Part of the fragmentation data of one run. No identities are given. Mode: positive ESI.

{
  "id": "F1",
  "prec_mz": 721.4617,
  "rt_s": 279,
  "ions": [[158.9601, 8], [167.0647, 12], [178.0957, 14], [191.0650, 8], [219.0985, 35], [234.1539, 19], [235.0959, 12], [236.1418, 9], [249.1473, 10], [260.1381, 13], [269.1552, 8], [273.1897, 14], [275.1290, 12], [275.1559, 16], [276.1296, 15], [276.1618, 14], [288.1659, 8], [291.1539, 19], [315.1941, 17], [317.1653, 8], [320.1740, 8], [343.2301, 16], [359.2200, 33], [360.2220, 17], [361.1736, 11], [361.2365, 86], [362.2404, 11], [368.2275, 8], [377.2448, 8], [379.2371, 9], [383.2179, 25], [384.2288, 26], [385.2337, 100], [386.2400, 28], [549.3637, 9], [721.4661, 35]]
}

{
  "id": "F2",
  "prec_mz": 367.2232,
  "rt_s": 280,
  "ions": [[109.0640, 3], [120.0509, 2], [121.0977, 2], [135.1203, 2], [139.1078, 2], [146.0805, 2], [149.0932, 2], [160.0837, 2], [163.1580, 2], [175.9533, 2], [187.0040, 2], [187.1020, 2], [195.1221, 2], [219.0979, 2], [234.9444, 3], [275.1934, 2], [277.1151, 2], [287.2046, 2], [287.3215, 2], [294.1335, 2], [299.1796, 2], [316.2365, 2], [320.0777, 2], [320.2487, 2], [325.1361, 2], [326.8646, 2], [327.2498, 2], [329.2169, 4], [331.2216, 3], [347.2523, 3], [348.2614, 2], [363.9828, 2], [364.2563, 3], [365.2203, 2], [365.2614, 2], [367.2243, 100]]
}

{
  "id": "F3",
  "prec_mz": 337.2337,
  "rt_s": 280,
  "ions": [[91.0565, 8], [93.0693, 8], [109.0973, 8], [112.1156, 10], [122.1073, 8], [138.0276, 9], [149.0934, 18], [151.1044, 9], [158.1169, 15], [161.1305, 8], [183.1053, 9], [193.1200, 9], [194.1266, 19], [195.1444, 18], [209.1129, 16], [223.1320, 11], [235.1312, 88], [236.1361, 13], [237.1399, 14], [249.1433, 14], [263.1632, 28], [265.2153, 8], [276.1650, 9], [277.1780, 12], [279.2462, 9], [287.1776, 12], [291.1985, 9], [292.2419, 11], [302.1510, 10], [303.2406, 9], [319.2234, 15], [321.2396, 10], [335.1584, 8], [335.2191, 17], [335.2516, 16], [337.2347, 100]]
}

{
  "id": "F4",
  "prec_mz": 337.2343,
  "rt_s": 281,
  "ions": [[110.0344, 5], [149.0932, 8], [150.0956, 4], [193.1220, 7], [194.1250, 13], [209.1109, 5], [223.1276, 4], [235.1315, 100], [236.1343, 10], [258.2818, 5], [263.1606, 11], [319.2227, 14], [335.2117, 5], [337.2349, 52]]
}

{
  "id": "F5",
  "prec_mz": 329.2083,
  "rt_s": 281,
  "ions": [[105.0669, 4], [109.0994, 5], [117.0668, 5], [129.0674, 7], [143.0843, 6], [145.1007, 5], [147.1168, 4], [157.0969, 4], [159.1133, 6], [161.1342, 6], [171.1159, 5], [184.1248, 6], [187.1457, 10], [196.1411, 6], [201.1003, 7], [203.1035, 6], [203.1489, 6], [213.1293, 4], [223.1735, 6], [239.1518, 5], [240.2796, 6], [241.1597, 4], [241.1938, 5], [263.1825, 5], [265.1992, 11], [270.0441, 7], [271.2507, 5], [281.1930, 6], [283.2060, 8], [286.2966, 5], [287.3127, 5], [288.1432, 7], [289.2118, 6], [311.2448, 5], [327.2306, 8], [329.2111, 100]]
}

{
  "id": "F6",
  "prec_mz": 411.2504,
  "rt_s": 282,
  "ions": [[163.0716, 6], [167.0644, 5], [193.0786, 6], [194.1004, 4], [199.1153, 6], [203.1038, 13], [226.1297, 4], [243.1315, 5], [244.1380, 10], [283.1639, 8], [284.1696, 13], [295.1689, 7], [307.2043, 5], [313.1790, 6], [323.1962, 4], [324.2016, 5], [325.2171, 4], [331.2258, 100], [332.2257, 15], [333.2411, 5], [334.2128, 8], [335.1979, 6], [337.2338, 8], [339.1996, 7], [341.2119, 7], [343.2225, 13], [344.2243, 12], [345.2047, 4], [345.2367, 4], [353.2118, 8], [354.2166, 5], [365.2083, 39], [366.2110, 15], [393.2401, 11], [409.2329, 6], [411.2522, 57]]
}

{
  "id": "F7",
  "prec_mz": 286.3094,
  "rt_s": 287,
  "ions": [[95.0847, 3], [111.1168, 3], [121.0627, 4], [121.1043, 3], [123.1145, 3], [131.0813, 3], [135.1133, 3], [137.0939, 4], [143.1556, 4], [147.1239, 3], [175.1516, 4], [184.1031, 5], [189.1618, 11], [207.1773, 9], [220.9374, 3], [224.1914, 3], [239.2008, 2], [241.0421, 4], [258.8875, 3], [260.1091, 3], [265.1893, 3], [266.1950, 3], [268.2985, 3], [284.2924, 2], [284.3291, 10], [286.3093, 100]]
}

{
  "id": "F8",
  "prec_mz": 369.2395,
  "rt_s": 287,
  "ions": [[91.0527, 6], [102.1033, 6], [119.0854, 10], [131.0836, 9], [135.1179, 5], [139.0749, 7], [145.0647, 7], [147.1195, 7], [161.1310, 6], [169.1120, 5], [178.0859, 6], [183.1106, 7], [189.1312, 10], [205.1223, 5], [209.1284, 5], [211.1087, 6], [211.1481, 8], [212.1461, 5], [219.1332, 9], [229.1610, 5], [263.8137, 5], [272.1511, 7], [280.2315, 7], [281.2220, 7], [291.2334, 6], [293.1218, 7], [293.2086, 81], [294.2139, 10], [294.2421, 6], [307.1953, 5], [309.2408, 8], [325.2182, 7], [331.2251, 11], [332.2297, 6], [367.2241, 70], [369.2402, 100]]
}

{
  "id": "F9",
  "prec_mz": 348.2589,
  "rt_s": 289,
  "ions": [[129.0685, 82], [131.0838, 22], [135.1134, 24], [139.1337, 24], [141.1280, 21], [142.0790, 24], [145.0624, 22], [146.1046, 24], [147.1241, 26], [157.1037, 22], [159.1174, 45], [169.1044, 22], [177.1594, 26], [178.1303, 22], [181.1071, 22], [185.0944, 22], [187.1076, 27], [191.1421, 21], [195.1167, 26], [199.1150, 28], [201.1286, 25], [203.1546, 22], [205.1767, 21], [242.1344, 25], [251.2023, 26], [265.1938, 53], [280.1652, 26], [283.2040, 38], [301.2149, 39], [302.2173, 35], [309.7124, 22], [313.2038, 30], [327.1672, 22], [327.1960, 23], [346.2011, 41], [348.2605, 100]]
}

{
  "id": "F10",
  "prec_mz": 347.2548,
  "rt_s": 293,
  "ions": [[99.0851, 8], [125.0945, 8], [129.0717, 9], [129.0905, 8], [135.1226, 8], [139.1113, 11], [144.0763, 9], [145.0982, 9], [147.1167, 10], [149.0956, 14], [149.1345, 8], [152.0900, 8], [167.0837, 16], [173.1293, 11], [175.1552, 10], [183.1187, 11], [185.0956, 9], [189.1308, 9], [195.0638, 8], [195.1141, 9], [199.1124, 8], [203.1431, 9], [221.1161, 10], [228.1454, 13], [229.1958, 8], [241.1967, 10], [255.1702, 8], [255.2179, 9], [265.1941, 8], [283.2103, 9], [299.2107, 12], [301.2198, 27], [329.2541, 22], [345.2022, 13], [345.2422, 39], [347.2564, 100]]
}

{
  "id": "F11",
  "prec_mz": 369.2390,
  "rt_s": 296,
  "ions": [[109.0994, 11], [117.0690, 6], [118.0768, 5], [129.0725, 9], [131.0847, 6], [137.1337, 6], [155.0838, 6], [159.0781, 5], [161.0879, 5], [161.1306, 6], [169.0888, 5], [172.0521, 7], [181.1208, 6], [187.1539, 6], [195.1181, 5], [197.1291, 6], [211.0597, 5], [213.1351, 6], [220.1185, 5], [223.1527, 6], [232.1341, 6], [239.1118, 9], [241.1505, 5], [249.1591, 6], [265.1969, 5], [276.0494, 5], [293.2107, 27], [312.1971, 5], [313.6935, 6], [315.1829, 6], [324.2863, 6], [325.2296, 7], [331.2297, 5], [339.1624, 5], [367.2230, 42], [369.2397, 100]]
}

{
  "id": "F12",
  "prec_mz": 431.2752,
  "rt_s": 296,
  "ions": [[155.1068, 8], [158.9652, 6], [159.1183, 7], [165.0729, 6], [167.0427, 7], [223.1289, 6], [226.9501, 10], [235.1581, 7], [245.1540, 6], [253.1429, 6], [261.1504, 7], [275.1601, 12], [275.1936, 7], [277.1848, 5], [287.1272, 5], [293.2090, 6], [325.3625, 6], [345.2393, 5], [353.0620, 5], [354.2523, 6], [361.2315, 6], [363.2536, 26], [364.2480, 6], [365.2410, 5], [365.2753, 6], [373.1995, 5], [385.2810, 6], [386.2589, 7], [409.1737, 6], [414.3189, 5], [415.1296, 6], [428.2900, 6], [429.1802, 6], [429.2805, 5], [429.3125, 8], [431.2767, 100]]
}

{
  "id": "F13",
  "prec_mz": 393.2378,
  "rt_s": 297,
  "ions": [[125.9710, 4], [138.9903, 3], [139.1432, 3], [158.9678, 4], [174.1234, 3], [187.1458, 3], [193.0041, 3], [193.1092, 4], [203.1093, 3], [210.9689, 4], [213.0945, 3], [227.0647, 3], [228.9822, 4], [229.1147, 4], [255.1578, 3], [263.1660, 3], [279.0138, 4], [285.2654, 3], [286.1703, 3], [293.1986, 4], [299.2316, 3], [305.2487, 3], [311.2696, 3], [316.2015, 6], [316.7220, 4], [323.2515, 3], [354.7321, 5], [355.1783, 3], [372.1815, 3], [378.1878, 3], [386.2149, 3], [390.2669, 5], [391.2063, 3], [391.2444, 7], [391.2738, 9], [393.2414, 100]]
}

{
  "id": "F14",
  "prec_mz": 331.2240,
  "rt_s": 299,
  "ions": [[121.1154, 6], [130.0740, 4], [131.0918, 6], [137.0894, 4], [142.1147, 5], [143.0876, 6], [155.1069, 5], [157.0937, 4], [173.1294, 13], [174.0945, 5], [178.9335, 4], [182.1103, 5], [183.1150, 8], [185.0957, 5], [185.1283, 4], [191.0379, 4], [197.1334, 4], [199.1425, 4], [201.1625, 7], [205.9415, 5], [211.1497, 4], [241.1952, 5], [249.1938, 4], [255.2214, 5], [267.2095, 14], [283.2243, 4], [285.2241, 16], [285.2720, 6], [287.1711, 4], [293.1857, 5], [296.2574, 7], [309.9016, 4], [320.8548, 5], [329.1576, 4], [329.2500, 23], [331.2238, 100]]
}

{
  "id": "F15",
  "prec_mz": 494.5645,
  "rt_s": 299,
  "ions": [[183.1162, 5], [192.1037, 4], [209.1298, 5], [225.1164, 5], [226.9498, 11], [236.1328, 4], [242.2924, 4], [247.0807, 5], [249.1592, 4], [288.9167, 3], [298.1102, 5], [318.2079, 4], [347.2485, 5], [359.2107, 3], [363.2456, 3], [411.2701, 5], [433.1975, 4], [447.2029, 7], [447.2366, 4], [473.3802, 4], [492.3032, 4], [494.5662, 100]]
}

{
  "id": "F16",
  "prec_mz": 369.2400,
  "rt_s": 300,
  "ions": [[135.1204, 1], [181.1038, 1], [229.1236, 1], [238.1363, 1], [279.2155, 1], [307.2029, 1], [310.3782, 1], [326.2266, 1], [367.2269, 2], [367.2820, 1], [369.2409, 100]]
}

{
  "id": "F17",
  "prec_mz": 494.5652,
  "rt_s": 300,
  "ions": [[111.0478, 4], [147.0758, 4], [158.9602, 5], [194.9972, 4], [226.9526, 9], [235.1311, 3], [241.1598, 5], [242.2800, 4], [247.1369, 4], [257.8161, 5], [270.3085, 4], [285.1812, 3], [295.1655, 4], [299.1144, 5], [300.1997, 4], [319.1991, 4], [335.2190, 4], [337.1860, 4], [343.2433, 4], [348.2282, 4], [350.8889, 3], [388.2514, 4], [414.2582, 4], [420.7406, 5], [437.3914, 3], [438.2743, 5], [447.2196, 4], [450.8002, 5], [491.2614, 4], [492.5390, 3], [494.5669, 100]]
}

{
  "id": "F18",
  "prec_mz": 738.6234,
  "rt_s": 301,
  "ions": [[152.1171, 11], [167.0677, 9], [191.1063, 9], [195.0973, 10], [205.1310, 13], [217.1580, 11], [226.9536, 13], [236.1505, 32], [259.1327, 10], [293.1305, 9], [345.2423, 14], [347.1742, 10], [347.2177, 11], [369.2402, 44], [370.2408, 16], [377.2624, 19], [378.2729, 10], [381.2438, 9], [385.2389, 9], [389.2285, 10], [393.2363, 22], [394.2354, 12], [396.2644, 10], [403.2435, 12], [413.2686, 19], [415.2697, 13], [429.2640, 9], [439.2165, 9], [474.3829, 16], [500.4091, 20], [501.3918, 9], [501.4369, 11], [690.7682, 11], [735.4859, 15], [736.6207, 9], [738.6140, 100]]
}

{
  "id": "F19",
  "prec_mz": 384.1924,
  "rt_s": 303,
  "ions": [[91.0964, 8], [142.0717, 6], [149.1010, 9], [160.0106, 6], [167.0656, 8], [179.0685, 22], [205.0880, 6], [213.0738, 7], [217.1137, 6], [219.1036, 18], [232.0732, 14], [235.1181, 9], [243.0982, 10], [259.1277, 8], [267.0919, 6], [271.1930, 6], [272.0681, 11], [273.0710, 7], [283.1376, 8], [290.0854, 8], [303.1792, 7], [304.2267, 8], [311.7995, 7], [325.2158, 8], [330.3359, 7], [340.9898, 8], [342.2259, 7], [345.1925, 8], [346.2393, 6], [367.2555, 6], [370.7002, 8], [373.1337, 10], [381.2471, 7], [381.2850, 5], [384.1915, 100]]
}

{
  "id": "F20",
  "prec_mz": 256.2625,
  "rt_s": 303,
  "ions": [[88.9662, 4], [95.0847, 5], [111.0832, 6], [114.0861, 7], [119.0823, 5], [123.1166, 5], [131.0904, 6], [133.0460, 5], [142.0148, 5], [144.1384, 4], [145.0981, 12], [161.1228, 6], [162.1349, 5], [163.1553, 7], [173.0967, 8], [175.1502, 4], [183.0298, 4], [189.1247, 4], [199.1179, 7], [215.1824, 6], [222.1130, 7], [229.1188, 7], [229.1608, 5], [237.1382, 4], [241.1935, 4], [251.0537, 4], [256.2619, 100]]
}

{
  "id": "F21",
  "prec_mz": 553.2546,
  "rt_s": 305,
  "ions": [[107.9690, 3], [121.1018, 5], [133.0871, 5], [181.0852, 4], [187.1071, 5], [220.9337, 3], [226.9590, 4], [231.1187, 4], [235.1218, 2], [258.2789, 4], [270.3151, 7], [271.9634, 4], [274.9320, 4], [301.2115, 7], [307.2242, 3], [325.0744, 5], [327.2166, 3], [345.2522, 4], [346.2363, 3], [369.2332, 3], [377.1924, 4], [413.7022, 3], [418.8716, 3], [419.1838, 3], [421.0823, 4], [433.1174, 5], [448.2122, 3], [459.1195, 4], [474.1368, 3], [476.3626, 3], [479.2514, 3], [511.3117, 4], [518.7872, 5], [535.1434, 3], [551.1339, 2], [553.2543, 100]]
}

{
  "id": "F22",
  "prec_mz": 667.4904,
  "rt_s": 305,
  "ions": [[307.2243, 29], [308.2256, 4], [345.2391, 100], [346.2419, 25], [347.2239, 5]]
}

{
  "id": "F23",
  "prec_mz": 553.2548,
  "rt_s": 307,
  "ions": [[173.0950, 7], [181.1309, 8], [200.9786, 7], [207.1023, 9], [219.1389, 8], [265.0239, 8], [270.3112, 13], [270.9177, 8], [272.2787, 6], [273.1532, 7], [273.2979, 7], [275.1469, 7], [288.9136, 8], [293.1646, 9], [303.0959, 7], [307.2256, 7], [308.2204, 7], [319.1914, 7], [324.8344, 9], [347.2033, 6], [352.8969, 8], [353.2709, 8], [358.1922, 7], [369.6848, 8], [387.2082, 7], [400.7661, 8], [407.2228, 7], [419.1859, 6], [420.1767, 10], [421.1894, 6], [441.1993, 7], [462.9363, 6], [477.3368, 8], [490.0702, 8], [507.3327, 8], [553.2542, 100]]
}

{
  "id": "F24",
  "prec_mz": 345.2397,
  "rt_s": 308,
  "ions": [[87.9890, 1], [109.0993, 1], [119.0889, 2], [129.0544, 2], [131.0859, 2], [141.0772, 2], [152.9946, 1], [153.0857, 2], [158.0204, 2], [167.0709, 2], [170.9911, 1], [186.0011, 1], [192.1090, 3], [197.0480, 1], [206.1184, 2], [207.0742, 3], [263.1288, 2], [265.1673, 2], [276.1783, 2], [281.1472, 3], [288.2023, 5], [288.6974, 2], [290.1926, 2], [296.1955, 2], [297.1245, 2], [304.0742, 2], [304.2149, 33], [304.7174, 14], [305.2190, 3], [305.7173, 2], [308.2078, 2], [315.1368, 3], [322.3143, 2], [323.7237, 2], [329.2496, 2], [345.2396, 100]]
}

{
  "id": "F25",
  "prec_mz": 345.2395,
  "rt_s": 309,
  "ions": [[288.1980, 1], [289.7155, 1], [304.2147, 25], [304.7176, 10], [305.2168, 2], [325.2216, 1], [333.1978, 1], [345.2397, 100]]
}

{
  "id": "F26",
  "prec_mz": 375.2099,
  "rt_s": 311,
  "ions": [[99.0831, 6], [112.1197, 7], [123.0790, 6], [127.0206, 7], [141.0699, 9], [156.0882, 7], [158.9323, 7], [158.9599, 7], [159.0779, 7], [167.0810, 7], [169.0989, 7], [177.1698, 8], [184.1164, 7], [185.1251, 7], [191.0207, 7], [195.1772, 7], [201.1253, 7], [211.0680, 6], [212.1508, 6], [238.9083, 6], [254.1536, 7], [289.1876, 7], [293.8124, 6], [307.1775, 7], [307.2234, 100], [308.2262, 26], [309.2245, 6], [313.2173, 11], [318.6795, 11], [326.1270, 7], [327.2322, 7], [336.0096, 6], [337.2329, 8], [342.7377, 6], [370.2097, 7], [373.1927, 11]]
}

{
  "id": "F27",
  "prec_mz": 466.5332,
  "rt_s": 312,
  "ions": [[105.0709, 8], [145.0973, 7], [151.1098, 8], [242.2829, 13], [243.2910, 7], [247.1462, 8], [267.8734, 8], [307.2343, 5], [332.0343, 9], [370.1987, 7], [386.1637, 9], [387.1813, 7], [388.1845, 6], [398.9160, 11], [405.0934, 6], [419.1293, 7], [423.0379, 7], [463.2367, 7], [466.5344, 100]]
}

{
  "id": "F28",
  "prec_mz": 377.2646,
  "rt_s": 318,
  "ions": [[218.9091, 5], [244.8795, 7], [262.8994, 5], [269.1254, 6], [284.2102, 6], [303.2346, 5], [307.2227, 100], [308.2253, 20], [319.1914, 5], [327.2242, 6], [335.7215, 5], [338.7332, 8], [344.2575, 5], [375.2004, 10], [377.2669, 21]]
}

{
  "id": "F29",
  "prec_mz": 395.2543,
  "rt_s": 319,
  "ions": [[122.0698, 3], [137.0612, 3], [144.1049, 3], [149.1283, 3], [170.0682, 4], [176.1353, 3], [190.0948, 3], [197.1176, 3], [211.0680, 3], [227.1632, 4], [249.1556, 3], [251.1829, 3], [262.1705, 3], [263.1633, 3], [267.0853, 3], [276.1846, 3], [286.1899, 3], [286.3100, 3], [299.2068, 3], [308.2389, 3], [313.1645, 3], [317.2458, 3], [328.1862, 3], [346.2656, 3], [350.1802, 4], [352.1794, 5], [358.2035, 3], [372.8606, 3], [374.8040, 4], [376.1152, 3], [383.2159, 4], [384.2143, 3], [393.0223, 3], [393.0618, 3], [393.2376, 30], [395.2568, 100]]
}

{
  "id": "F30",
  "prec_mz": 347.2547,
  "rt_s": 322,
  "ions": [[89.1202, 5], [97.0648, 4], [115.0384, 4], [129.0746, 5], [151.0855, 4], [157.0760, 4], [159.1256, 4], [161.1304, 4], [169.0239, 5], [169.1274, 5], [173.1292, 4], [177.0876, 4], [179.0997, 4], [185.0494, 5], [201.1029, 4], [210.1064, 4], [229.0480, 4], [237.1459, 4], [241.2028, 4], [256.2108, 4], [269.1125, 4], [272.2856, 5], [278.1410, 5], [282.1739, 4], [288.9306, 4], [294.0754, 4], [303.2235, 4], [307.2235, 4], [312.7281, 5], [317.2054, 4], [331.2873, 4], [332.2589, 5], [333.1883, 4], [345.1541, 4], [345.2383, 82], [347.2551, 100]]
}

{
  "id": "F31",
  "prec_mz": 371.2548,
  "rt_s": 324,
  "ions": [[117.0693, 6], [133.0965, 6], [148.1298, 8], [155.1066, 7], [197.0115, 6], [205.1592, 6], [210.1264, 8], [211.1432, 6], [226.9478, 6], [249.0771, 6], [250.9401, 6], [251.1167, 6], [262.1705, 8], [276.1912, 5], [281.1516, 6], [290.0921, 5], [293.2089, 8], [293.2532, 6], [295.2539, 6], [299.2241, 7], [301.1798, 7], [305.1612, 6], [306.8881, 6], [307.2335, 5], [325.2112, 5], [343.6964, 7], [347.2033, 6], [368.4273, 7], [369.1931, 11], [369.2422, 18], [369.2981, 7], [371.2538, 100]]
}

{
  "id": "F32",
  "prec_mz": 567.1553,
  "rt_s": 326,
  "ions": [[131.0859, 6], [158.9676, 9], [189.1631, 6], [208.9396, 6], [226.9512, 16], [235.0938, 7], [262.0708, 6], [272.9203, 22], [273.0514, 7], [273.9197, 7], [274.9202, 22], [279.0765, 8], [286.3113, 6], [287.3124, 6], [292.7390, 6], [294.1471, 6], [298.1476, 7], [301.1346, 7], [308.2212, 6], [315.2276, 100], [316.2325, 35], [362.9271, 19], [381.2667, 7], [405.2654, 6], [411.2412, 7], [427.1576, 9], [430.9181, 11], [454.9081, 6], [462.8424, 6], [465.0459, 6], [469.7188, 6], [517.3164, 7], [531.3939, 6], [544.2717, 10], [565.1609, 35], [567.1562, 25]]
}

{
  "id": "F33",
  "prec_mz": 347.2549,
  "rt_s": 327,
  "ions": [[64.0853, 1], [119.0824, 1], [123.0858, 1], [133.1035, 1], [137.0590, 1], [142.0908, 1], [169.0965, 1], [175.1490, 1], [177.0004, 1], [178.1700, 1], [180.1067, 1], [190.1334, 1], [191.1090, 1], [192.9624, 1], [201.1626, 1], [205.1577, 2], [219.1775, 1], [236.1387, 1], [247.2025, 1], [260.1798, 1], [263.2096, 1], [281.0418, 1], [281.1153, 1], [281.2220, 1], [286.2239, 1], [287.7412, 1], [291.2257, 1], [303.2370, 2], [304.2825, 1], [309.2220, 1], [320.9009, 1], [328.2588, 1], [334.2175, 1], [340.3730, 1], [345.2404, 12], [347.2554, 100]]
}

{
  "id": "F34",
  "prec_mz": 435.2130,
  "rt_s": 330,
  "ions": [[135.0531, 13], [169.1041, 8], [211.0623, 9], [217.0833, 52], [218.0842, 10], [231.1069, 8], [241.1182, 30], [259.1312, 18], [260.1346, 6], [289.1098, 7], [296.8703, 7], [309.0921, 7], [320.2021, 8], [364.2749, 6], [371.2599, 6], [373.2912, 7], [375.3243, 7], [431.5205, 7], [433.2846, 5], [435.2109, 100]]
}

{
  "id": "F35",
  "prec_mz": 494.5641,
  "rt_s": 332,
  "ions": [[133.0597, 6], [158.9631, 6], [160.0155, 5], [165.0394, 8], [179.0396, 7], [212.1189, 6], [220.1890, 6], [223.0644, 6], [226.9501, 9], [238.9452, 5], [242.2772, 6], [263.0574, 6], [270.3161, 6], [277.1006, 6], [279.0497, 5], [288.9203, 12], [295.1149, 10], [339.1472, 6], [341.2506, 9], [384.1320, 5], [397.2793, 5], [409.1834, 5], [415.2748, 5], [426.8921, 4], [451.1802, 4], [468.8776, 7], [469.1836, 11], [470.1930, 4], [472.2150, 7], [477.0845, 5], [486.7667, 8], [489.2156, 5], [490.4799, 6], [494.5653, 100]]
}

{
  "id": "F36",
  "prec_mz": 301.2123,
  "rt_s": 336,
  "ions": [[117.0688, 9], [121.1020, 7], [131.0881, 9], [133.1011, 7], [135.1109, 7], [137.0950, 8], [145.0977, 8], [161.1304, 6], [175.1041, 6], [176.9922, 8], [179.0343, 10], [189.1630, 20], [203.1799, 10], [204.1882, 6], [205.1307, 7], [207.1403, 8], [215.1357, 6], [216.1821, 8], [220.9399, 6], [221.1974, 7], [222.9265, 9], [224.9220, 6], [229.1896, 6], [235.0174, 6], [239.1792, 7], [257.0589, 6], [257.1916, 13], [257.2472, 6], [258.2825, 7], [263.1869, 6], [267.2350, 8], [280.1014, 10], [285.1841, 7], [299.1924, 6], [299.3481, 14], [301.2121, 100]]
}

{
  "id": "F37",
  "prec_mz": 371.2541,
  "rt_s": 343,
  "ions": [[109.0994, 3], [110.1059, 4], [123.1146, 3], [125.0946, 3], [135.0764, 4], [135.1204, 3], [137.0638, 3], [162.9345, 3], [174.1023, 4], [174.9911, 3], [191.0843, 3], [193.1284, 3], [199.1042, 3], [207.1141, 3], [217.1316, 3], [220.9343, 3], [233.1146, 3], [235.9615, 3], [288.9175, 4], [293.1038, 4], [301.1764, 4], [301.2087, 3], [301.2357, 3], [302.2154, 3], [306.9061, 3], [308.9003, 3], [325.8833, 3], [335.7367, 3], [337.1313, 3], [339.2358, 3], [355.0656, 3], [357.0938, 3], [359.2460, 4], [369.2406, 15], [369.2925, 5], [371.2575, 100]]
}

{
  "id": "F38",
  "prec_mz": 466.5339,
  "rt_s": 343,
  "ions": [[133.0990, 5], [146.0397, 8], [201.0665, 6], [242.2816, 5], [265.9291, 5], [281.1488, 5], [283.2351, 5], [324.8673, 5], [355.2677, 5], [387.1932, 5], [400.7430, 6], [455.8728, 6], [463.8240, 7], [464.4065, 3], [466.5326, 100]]
}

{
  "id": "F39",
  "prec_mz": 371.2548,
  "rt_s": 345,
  "ions": [[109.1015, 6], [123.0815, 6], [167.0633, 5], [183.0677, 5], [226.9537, 5], [237.1922, 5], [246.8492, 5], [261.1247, 6], [282.1375, 6], [287.1846, 5], [301.2122, 9], [361.1522, 6], [369.1827, 7], [369.2371, 5], [369.2643, 5], [371.2551, 100]]
}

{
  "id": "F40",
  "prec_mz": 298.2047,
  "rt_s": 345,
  "ions": [[107.0840, 40], [109.1015, 31], [147.1120, 35], [149.0933, 34], [154.0774, 38], [155.1019, 31], [159.0907, 37], [159.9709, 34], [161.1306, 33], [162.9980, 32], [163.0870, 53], [168.1817, 53], [175.1465, 30], [177.1045, 100], [183.1351, 42], [203.1772, 37], [207.0695, 40], [208.9658, 54], [216.9967, 41], [220.9278, 47], [227.8661, 34], [235.1460, 30], [253.1081, 35], [255.1005, 36], [258.2446, 34], [267.2276, 64], [268.2255, 33], [279.1933, 32], [298.2061, 86]]
}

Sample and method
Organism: Cyanobacteria
Instrument: maXis
Preparation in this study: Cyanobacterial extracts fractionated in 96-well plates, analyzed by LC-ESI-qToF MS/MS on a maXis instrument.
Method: LC-ESI-qToF MS/MS, maXis
Data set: Cyanobacteria
Accession: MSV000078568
